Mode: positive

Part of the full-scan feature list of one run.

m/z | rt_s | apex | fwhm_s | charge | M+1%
125.967 | 1072 | 2.6e2 | 7 | - | -
108.964 | 1072 | 1.6e2 | 9 | - | -
496.248 | 1072 | 1.3e2 | 5 | 2 | 78
131.931 | 1073 | 4.0e2 | 3 | 1 | 8
172.958 | 1073 | 2.8e2 | 3 | - | -
174.957 | 1073 | 2.7e2 | 3 | - | -
135.930 | 1073 | 1.7e2 | 3 | - | -
176.955 | 1073 | 1.6e2 | 2 | - | -
142.963 | 1078 | 2.0e2 | 37 | - | -
111.969 | 1078 | 1.6e2 | 6 | - | -
139.964 | 1078 | 1.4e2 | 50 | - | -
186.958 | 1079 | 1.8e2 | 5 | - | -
111.970 | 1079 | 1.6e2 | 21 | - | -
113.959 | 1080 | 9.4e2 | 28 | - | -
258.881 | 1080 | 2.4e2 | 7 | - | -
287.887 | 1081 | 3.4e2 | 18 | - | -
246.861 | 1082 | 5.1e2 | 16 | - | -
130.968 | 1084 | 2.0e2 | 25 | - | -
145.953 | 1084 | 1.3e2 | 6 | - | -
257.853 | 1084 | 1.4e2 | 26 | - | -
158.961 | 1086 | 4.7e2 | 40 | - | -
159.969 | 1086 | 1.3e2 | 47 | - | -
259.855 | 1086 | 2.0e2 | 9 | - | -
186.958 | 1088 | 2.4e2 | 13 | - | -
259.855 | 1090 | 1.6e2 | 16 | - | -
182.983 | 1092 | 1.6e2 | 6 | - | -
182.980 | 1095 | 1.9e2 | 5 | - | -
186.962 | 1096 | 2.4e2 | 7 | - | -
380.840 | 1097 | 1.3e2 | 53 | - | -
258.874 | 1097 | 1.5e2 | 6 | - | -
186.957 | 1098 | 1.9e2 | 12 | - | -
182.975 | 1099 | 2.0e2 | 19 | - | -
186.968 | 1118 | 2.4e2 | 39 | - | -
182.971 | 1132 | 1.3e2 | 3 | - | -
182.967 | 1135 | 1.5e2 | 23 | - | -
186.969 | 1153 | 2.5e2 | 10 | - | -
186.970 | 1165 | 2.4e2 | 7 | - | -
